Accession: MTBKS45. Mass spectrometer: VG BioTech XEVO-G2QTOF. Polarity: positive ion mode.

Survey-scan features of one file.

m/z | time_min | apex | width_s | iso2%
308.098 | 2.11 | 8.6e2 | 1 | -
146.060 | 2.12 | 7.3e2 | 3 | -
286.139 | 2.17 | 8.3e2 | 3 | -
186.957 | 2.18 | 6.9e2 | 3 | -
209.045 | 2.20 | 8.1e2 | 3 | -
286.142 | 2.20 | 6.9e2 | 1 | -
226.071 | 2.21 | 2.9e3 | 3 | -
164.071 | 2.21 | 7.6e2 | 2 | -
210.076 | 2.21 | 2.5e3 | 2 | -
146.063 | 2.25 | 1.9e3 | 3 | -
138.055 | 2.27 | 9.6e2 | 3 | -
291.085 | 2.30 | 6.6e2 | 3 | -
120.081 | 2.35 | 7.7e3 | 3 | -
166.087 | 2.35 | 1.4e4 | 3 | 1
485.210 | 2.35 | 8.3e2 | 1 | -
121.084 | 2.35 | 8.2e2 | 2 | -
485.213 | 2.36 | 9.7e2 | 2 | -
240.051 | 2.38 | 4.2e3 | 3 | -
365.190 | 2.38 | 9.0e2 | 2 | -
384.117 | 2.39 | 6.9e2 | 2 | -
358.091 | 2.41 | 1.3e3 | 7 | -
365.194 | 2.41 | 1.0e3 | 2 | -
158.082 | 2.41 | 2.9e3 | 5 | -
365.191 | 2.42 | 9.3e2 | 3 | -
166.087 | 2.44 | 6.8e2 | 1 | -
127.038 | 2.45 | 9.5e2 | 2 | -
231.049 | 2.46 | 9.0e2 | 1 | -
225.077 | 2.46 | 1.3e3 | 3 | -
358.086 | 2.46 | 7.4e2 | 1 | -
186.958 | 2.46 | 7.0e2 | 1 | -
220.118 | 2.48 | 2.3e3 | 3 | -
206.045 | 2.49 | 9.8e2 | 2 | -
192.142 | 2.54 | 1.4e3 | 2 | -
310.167 | 2.55 | 1.1e3 | 2 | -
186.957 | 2.57 | 6.7e2 | 5 | -
392.102 | 2.60 | 1.6e3 | 2 | -
400.145 | 2.60 | 7.4e2 | 2 | -
238.094 | 2.60 | 1.3e3 | 2 | -
188.111 | 2.61 | 1.0e3 | 2 | -
130.065 | 2.63 | 6.5e2 | 2 | -
186.957 | 2.75 | 6.7e2 | 9 | -
158.962 | 2.78 | 1.7e3 | 53 | -
110.020 | 2.79 | 6.4e2 | 1 | -
205.097 | 2.83 | 1.8e3 | 2 | -
188.071 | 2.83 | 3.8e3 | 2 | -
342.104 | 2.85 | 5.1e3 | 3 | -
162.041 | 2.85 | 2.8e3 | 3 | 15
374.077 | 2.85 | 9.3e2 | 1 | 8
181.055 | 2.85 | 7.9e2 | 2 | -
343.107 | 2.86 | 8.5e2 | 1 | -
324.094 | 2.86 | 2.4e3 | 3 | -
536.129 | 2.86 | 1.1e3 | 2 | -
114.037 | 2.86 | 9.4e2 | 3 | -
180.051 | 2.86 | 6.6e3 | 3 | -
182.047 | 2.86 | 9.2e2 | 2 | -
132.048 | 2.86 | 2.7e3 | 3 | 5
395.014 | 2.86 | 1.0e3 | 3 | -
344.106 | 2.86 | 6.5e2 | 2 | -
343.108 | 2.87 | 6.6e2 | 1 | -
131.049 | 2.91 | 6.8e2 | 2 | -
186.956 | 2.98 | 7.0e2 | 4 | -
111.021 | 3.00 | 7.0e2 | 3 | -
404.156 | 3.02 | 8.5e2 | 2 | -
425.084 | 3.02 | 8.8e2 | 3 | -
225.077 | 3.03 | 2.9e3 | 2 | -
253.114 | 3.03 | 8.3e2 | 3 | -
440.040 | 3.03 | 6.7e2 | 1 | -
208.068 | 3.03 | 1.2e3 | 2 | -
252.110 | 3.03 | 6.3e3 | 3 | -
414.162 | 3.04 | 4.0e3 | 2 | -
202.127 | 3.04 | 4.5e3 | 2 | -
415.165 | 3.04 | 9.5e2 | 2 | -
253.111 | 3.04 | 7.1e2 | 3 | -
207.063 | 3.06 | 1.1e4 | 5 | -
130.065 | 3.07 | 2.4e3 | 3 | -
369.112 | 3.07 | 3.1e3 | 3 | 6
208.063 | 3.07 | 1.5e3 | 3 | -
207.064 | 3.15 | 1.6e3 | 3 | -
353.135 | 3.18 | 1.2e3 | 2 | -
158.962 | 3.19 | 1.9e3 | 17 | -
369.118 | 3.24 | 1.5e3 | 3 | -
440.149 | 3.25 | 9.7e2 | 1 | -
207.066 | 3.26 | 2.5e3 | 3 | -
353.134 | 3.26 | 2.3e3 | 3 | -
110.020 | 3.31 | 6.7e2 | 3 | -
186.956 | 3.32 | 8.6e2 | 11 | -
386.121 | 3.36 | 1.1e3 | 4 | -
209.070 | 3.36 | 8.1e2 | 3 | -
224.068 | 3.36 | 1.5e3 | 4 | -
404.152 | 3.36 | 9.8e2 | 3 | -
425.084 | 3.36 | 2.6e3 | 3 | -
432.186 | 3.36 | 1.2e3 | 3 | -
207.066 | 3.36 | 3.8e4 | 3 | -
225.076 | 3.36 | 1.5e4 | 3 | -
175.040 | 3.36 | 2.1e3 | 3 | -
432.193 | 3.36 | 1.6e3 | 1 | -
441.048 | 3.36 | 7.4e2 | 3 | -
607.150 | 3.37 | 1.0e3 | 2 | -
404.156 | 3.37 | 1.0e3 | 1 | -
440.040 | 3.37 | 8.8e2 | 4 | -
664.108 | 3.37 | 7.9e2 | 2 | -
208.069 | 3.37 | 5.2e3 | 3 | -
226.080 | 3.37 | 2.2e3 | 3 | -
387.127 | 3.37 | 6.8e2 | 2 | -
441.043 | 3.38 | 7.4e2 | 1 | -
538.192 | 3.40 | 1.2e3 | 3 | -
194.067 | 3.42 | 6.7e2 | 3 | -
182.064 | 3.43 | 6.8e2 | 2 | -
207.138 | 3.44 | 1.3e3 | 2 | -
193.126 | 3.45 | 2.0e3 | 2 | -
209.155 | 3.45 | 8.0e2 | 2 | -
425.084 | 3.47 | 1.1e3 | 2 | -
404.155 | 3.47 | 1.1e3 | 3 | -
224.069 | 3.47 | 6.7e2 | 2 | -
432.189 | 3.48 | 7.0e2 | 1 | -
400.125 | 3.49 | 6.6e2 | 2 | -
160.076 | 3.49 | 2.9e3 | 2 | -
238.072 | 3.49 | 6.8e2 | 2 | -
237.070 | 3.50 | 4.3e3 | 3 | -
399.123 | 3.50 | 3.3e3 | 3 | -
354.119 | 3.54 | 1.8e3 | 3 | -
233.085 | 3.54 | 1.4e3 | 2 | -
209.154 | 3.54 | 1.2e3 | 2 | -
225.149 | 3.54 | 8.0e2 | 2 | -
207.139 | 3.55 | 6.6e3 | 3 | -
189.127 | 3.55 | 7.6e2 | 3 | -
432.260 | 3.55 | 1.1e3 | 3 | -
191.143 | 3.55 | 7.7e2 | 2 | -
149.096 | 3.55 | 6.5e2 | 2 | -
425.157 | 3.56 | 1.0e3 | 3 | -
387.201 | 3.56 | 6.7e2 | 2 | -
209.156 | 3.57 | 8.0e2 | 1 | -
355.119 | 3.64 | 7.6e2 | 1 | -
207.066 | 3.64 | 4.0e3 | 2 | -
354.118 | 3.65 | 3.4e3 | 3 | -
160.076 | 3.65 | 2.4e3 | 2 | -
353.170 | 3.65 | 1.2e3 | 2 | -
235.181 | 3.68 | 4.7e4 | 3 | 2
209.154 | 3.68 | 1.1e3 | 3 | -
172.097 | 3.70 | 3.1e3 | 3 | 2
218.102 | 3.70 | 1.2e3 | 2 | -
186.957 | 3.74 | 7.4e2 | 2 | -
443.299 | 3.75 | 1.0e3 | 2 | -
127.039 | 3.77 | 6.9e2 | 2 | -
231.052 | 3.78 | 6.8e2 | 1 | -
207.139 | 3.84 | 9.8e2 | 2 | -
310.143 | 3.86 | 7.2e2 | 1 | -
186.957 | 3.90 | 8.4e2 | 10 | -
110.020 | 3.94 | 8.1e2 | 1 | -
111.019 | 3.98 | 7.7e2 | 1 | -
165.128 | 4.00 | 1.4e3 | 3 | -
183.138 | 4.00 | 7.2e2 | 2 | -
399.123 | 4.00 | 2.2e3 | 3 | -
225.150 | 4.00 | 2.0e3 | 3 | -
237.070 | 4.00 | 3.6e3 | 3 | -
205.043 | 4.00 | 8.7e2 | 2 | -
207.139 | 4.00 | 3.9e3 | 3 | -
189.127 | 4.00 | 8.8e2 | 3 | -
206.051 | 4.00 | 7.4e2 | 2 | -
160.076 | 4.01 | 3.3e3 | 3 | -
130.065 | 4.01 | 1.3e3 | 2 | -
186.958 | 4.05 | 6.9e2 | 1 | -
110.020 | 4.17 | 7.5e2 | 10 | -
158.962 | 4.17 | 2.1e3 | 44 | -
457.107 | 4.17 | 6.6e2 | 1 | -
457.110 | 4.19 | 7.8e2 | 2 | -
186.956 | 4.19 | 8.2e2 | 4 | -
341.086 | 4.24 | 2.7e3 | 3 | -
209.072 | 4.24 | 1.5e3 | 3 | -
698.192 | 4.24 | 9.3e2 | 3 | -
340.080 | 4.24 | 5.2e3 | 4 | -
1075.169 | 4.24 | 1.0e3 | 2 | -
517.130 | 4.24 | 8.8e2 | 1 | -
207.066 | 4.24 | 7.1e4 | 3 | -
225.077 | 4.24 | 4.7e3 | 3 | -
324.082 | 4.24 | 6.7e2 | 1 | -
545.126 | 4.24 | 6.5e2 | 1 | -
175.039 | 4.25 | 4.4e3 | 3 | -
331.120 | 4.25 | 7.0e2 | 1 | -
647.125 | 4.25 | 6.2e3 | 7 | -
379.043 | 4.25 | 2.3e3 | 3 | -
719.123 | 4.25 | 6.6e2 | 1 | 13
182.191 | 4.25 | 2.7e4 | 3 | -
358.114 | 4.25 | 1.2e3 | 3 | -
517.134 | 4.25 | 1.2e3 | 4 | -
323.077 | 4.25 | 2.3e3 | 2 | -
648.129 | 4.25 | 2.2e3 | 7 | -
735.087 | 4.25 | 9.4e2 | 3 | -
325.056 | 4.27 | 1.4e3 | 5 | -
147.044 | 4.27 | 8.2e2 | 4 | -
469.181 | 4.27 | 1.2e3 | 4 | -
679.157 | 4.27 | 8.6e2 | 2 | -
239.092 | 4.28 | 3.1e3 | 2 | -
464.213 | 4.28 | 1.1e3 | 2 | -
441.137 | 4.29 | 8.1e2 | 2 | -
436.181 | 4.29 | 1.6e3 | 3 | -
457.111 | 4.29 | 1.7e3 | 2 | -
111.020 | 4.30 | 6.6e2 | 1 | -
335.157 | 4.30 | 7.6e2 | 1 | -
335.161 | 4.31 | 9.0e2 | 1 | -
